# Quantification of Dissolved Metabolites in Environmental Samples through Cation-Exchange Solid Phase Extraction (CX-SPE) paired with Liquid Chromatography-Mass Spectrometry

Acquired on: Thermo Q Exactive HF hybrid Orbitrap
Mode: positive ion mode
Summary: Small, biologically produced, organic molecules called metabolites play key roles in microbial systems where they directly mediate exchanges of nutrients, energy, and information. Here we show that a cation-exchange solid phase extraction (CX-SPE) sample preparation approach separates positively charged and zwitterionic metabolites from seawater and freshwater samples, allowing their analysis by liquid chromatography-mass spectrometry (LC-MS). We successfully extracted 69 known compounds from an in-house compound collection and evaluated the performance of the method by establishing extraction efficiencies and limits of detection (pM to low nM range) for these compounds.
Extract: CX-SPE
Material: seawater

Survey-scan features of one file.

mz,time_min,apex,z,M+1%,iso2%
410.184,7.78,3.0e4,-,-,-
269.035,7.78,3.0e4,-,-,-
441.136,7.78,2.8e4,-,-,-
535.602,7.78,2.5e4,-,-,-
429.279,7.78,2.4e4,-,-,-
641.146,7.79,9.4e4,-,-,-
119.083,7.79,6.9e4,-,-,-
437.611,7.79,5.1e4,-,-,-
227.227,7.79,3.3e4,-,-,-
626.038,7.79,2.9e4,-,-,-
125.110,7.79,2.8e4,-,-,-
785.318,7.79,2.0e4,-,-,-
235.108,7.79,1.8e4,-,-,-
181.150,7.81,4.5e4,-,-,-
304.176,7.81,1.9e4,-,-,-
62.073,7.82,7.3e4,-,-,-
613.246,7.82,5.8e4,-,-,-
91.095,7.82,2.9e4,-,-,-
453.190,7.82,2.8e4,-,-,-
382.201,7.82,2.8e4,-,-,-
353.207,7.82,2.7e4,-,-,-
564.259,7.82,2.6e4,-,-,-
422.203,7.82,2.5e4,-,-,-
272.152,7.82,2.3e4,-,-,-
294.134,7.82,2.1e4,-,-,-
93.034,7.82,2.1e4,-,-,-
240.123,7.82,2.0e4,-,-,-
313.143,7.82,1.9e4,-,-,-
521.217,7.82,1.8e4,-,-,-
105.045,7.84,9.9e4,-,-,-
550.709,7.84,4.4e4,-,-,-
243.149,7.84,3.5e4,-,-,-
407.050,7.84,3.2e4,-,-,-
188.128,7.84,3.0e4,-,-,-
107.050,7.84,2.6e4,-,-,-
406.203,7.84,2.5e4,-,-,-
195.113,7.84,2.5e4,-,-,-
208.170,7.84,2.4e4,-,-,-
466.991,7.84,2.3e4,-,-,-
173.071,7.84,1.9e4,-,-,-
326.160,7.85,2.5e4,-,-,-
226.211,7.85,2.1e4,-,-,-
403.234,7.85,1.7e4,-,-,-
256.107,7.87,3.0e4,-,-,-
124.040,7.87,2.8e4,-,-,-
208.133,7.87,2.7e4,-,-,-
166.059,7.87,2.5e4,-,-,-
411.261,7.87,1.9e4,-,-,-
317.171,7.87,1.9e4,-,-,-
340.619,7.87,1.8e4,-,-,-
185.129,7.87,1.8e4,-,-,-
192.123,7.87,1.7e4,-,-,-
105.045,7.89,9.6e4,-,-,-
615.262,7.89,8.4e4,-,-,-
143.154,7.89,3.3e4,-,-,-
216.067,7.89,2.8e4,-,-,-
257.165,7.89,2.5e4,-,-,-
232.137,7.89,1.9e4,-,-,-
162.113,7.89,1.8e4,-,-,-
395.053,7.90,2.9e4,-,-,-
606.140,7.90,2.0e4,-,-,-
133.072,7.92,1.1e5,-,-,-
180.160,7.92,3.1e4,-,-,-
372.962,7.92,2.5e4,-,-,-
179.064,7.92,2.2e4,-,-,-
369.102,7.92,2.2e4,-,-,-
167.111,7.92,2.1e4,-,-,-
140.107,7.92,1.8e4,-,-,-
110.080,7.92,1.7e4,-,-,-
318.170,7.93,1.7e4,-,-,-
136.022,7.95,6.1e4,-,-,-
153.066,7.95,4.1e4,-,-,-
217.028,7.96,2.0e4,-,-,-
211.044,7.98,5.2e4,-,-,-
142.123,7.98,2.4e4,-,-,-
153.102,7.98,1.8e4,-,-,-
142.061,7.98,1.7e4,-,-,-
137.046,7.99,4.4e4,-,-,-
141.034,7.99,3.3e4,-,-,-
135.044,7.99,2.1e4,-,-,-
109.102,7.99,1.8e4,-,-,-
722.510,8.01,2.8e4,-,-,-
657.255,8.01,2.8e4,-,-,-
113.084,8.01,1.8e4,-,-,-
140.959,8.01,1.8e4,-,-,-
182.081,8.03,2.8e4,-,-,-
311.138,8.03,2.3e4,-,-,-
139.143,8.04,1.0e5,-,-,-
100.051,8.04,8.1e4,-,-,-
113.046,8.04,6.2e4,-,-,-
138.137,8.04,2.7e4,-,-,-
181.097,8.04,2.6e4,-,-,-
352.047,8.04,2.5e4,-,-,-
285.181,8.04,2.3e4,-,-,-
82.945,8.04,2.0e4,-,-,-
398.125,8.04,1.9e4,-,-,-
175.098,8.04,1.8e4,-,-,-
456.156,8.04,1.7e4,-,-,-
93.138,8.06,4.0e4,-,-,-
193.002,8.06,2.4e4,-,-,-
163.087,8.06,1.9e4,-,-,-
161.096,8.06,1.9e4,-,-,-
250.107,8.06,1.8e4,-,-,-
245.096,8.07,1.8e4,-,-,-
244.118,8.07,1.8e4,-,-,-
121.061,8.09,3.1e4,-,-,-
551.210,8.09,2.3e4,-,-,-
126.055,8.09,2.0e4,-,-,-
170.081,8.11,2.7e4,-,-,-
196.072,8.11,2.0e4,-,-,-
218.936,8.11,1.7e4,-,-,-
579.688,8.14,3.1e4,-,-,-
226.211,8.14,2.0e4,-,-,-
175.108,8.14,1.8e4,-,-,-
178.986,8.15,2.2e4,-,-,-
462.143,8.15,2.2e4,-,-,-
140.057,8.15,1.9e4,-,-,-
154.086,8.15,1.8e4,-,-,-
153.077,8.15,1.7e4,-,-,-
474.144,8.17,6.2e4,2,36,-
157.061,8.17,3.8e4,-,-,-
368.600,8.17,3.2e4,-,-,-
245.113,8.17,2.4e4,-,-,-
227.175,8.17,2.1e4,-,-,-
427.155,8.17,1.7e4,-,-,-
87.092,8.18,1.3e5,-,-,-
212.033,8.18,1.1e5,-,-,-
105.045,8.18,9.7e4,-,-,-
475.143,8.18,4.0e4,-,-,-
580.687,8.18,3.0e4,-,-,-
186.222,8.18,2.8e4,-,-,-
176.092,8.18,2.5e4,-,-,-
139.098,8.18,2.1e4,-,-,-
101.108,8.18,2.1e4,-,-,-
184.108,8.18,2.0e4,-,-,-
243.134,8.18,1.9e4,-,-,-
112.040,8.18,1.9e4,-,-,-
121.076,8.18,1.9e4,-,-,-
397.398,8.18,1.8e4,-,-,-
188.128,8.18,1.8e4,-,-,-
153.074,8.20,2.6e4,-,-,-
152.034,8.20,1.9e4,-,-,-
110.080,8.20,1.8e4,-,-,-
215.088,8.20,1.7e4,-,-,-
252.025,8.20,1.7e4,-,-,-
504.124,8.22,3.0e4,-,-,-
313.143,8.22,2.2e4,-,-,-
278.903,8.22,1.9e4,-,-,-
156.102,8.22,1.8e4,-,-,-
188.092,8.22,1.8e4,-,-,-
160.108,8.25,5.2e4,-,-,-
210.113,8.25,3.0e4,-,-,-
314.018,8.25,2.5e4,-,-,-
91.042,8.25,1.7e4,-,-,-
141.102,8.25,1.7e4,-,-,-
213.094,8.26,1.3e5,-,-,-
105.045,8.26,8.6e4,-,-,-
121.040,8.26,5.4e4,-,-,-
340.619,8.26,2.4e4,-,-,-
130.061,8.26,2.3e4,-,-,-
429.199,8.26,1.8e4,-,-,-
198.112,8.26,1.7e4,-,-,-
136.022,8.28,5.7e4,-,-,-
174.124,8.28,4.3e4,-,-,-
144.928,8.28,2.7e4,-,-,-
187.144,8.28,2.2e4,-,-,-
108.045,8.28,2.1e4,-,-,-
181.061,8.28,1.8e4,-,-,-
122.097,8.29,8.3e4,-,-,-
96.056,8.29,7.3e4,-,-,-
112.062,8.29,6.7e4,-,-,-
120.056,8.29,3.8e4,-,-,-
128.107,8.29,3.3e4,-,-,-
98.097,8.29,2.9e4,-,-,-
106.066,8.29,2.5e4,-,-,-
144.081,8.29,2.3e4,-,-,-
173.071,8.29,2.0e4,-,-,-
134.097,8.29,2.0e4,-,-,-
86.097,8.29,1.8e4,-,-,-
117.103,8.31,2.6e4,-,-,-
198.185,8.31,2.4e4,-,-,-
153.074,8.31,2.3e4,-,-,-
137.071,8.31,2.0e4,-,-,-
97.051,8.31,1.7e4,-,-,-
284.160,8.32,2.2e4,-,-,-
108.081,8.32,2.1e4,-,-,-
127.062,8.32,1.9e4,-,-,-
200.103,8.32,1.7e4,-,-,-
84.081,8.34,2.8e4,-,-,-
185.069,8.34,2.2e4,-,-,-
136.076,8.34,2.0e4,-,-,-
261.121,8.34,1.9e4,-,-,-
496.119,8.36,2.7e4,-,-,-
132.066,8.36,2.3e4,-,-,-
148.112,8.36,2.3e4,-,-,-
132.056,8.36,2.1e4,-,-,-
179.064,8.36,2.1e4,-,-,-
549.071,8.37,5.8e4,-,-,-
124.897,8.37,5.1e4,-,-,-
547.073,8.37,4.9e4,-,-,-
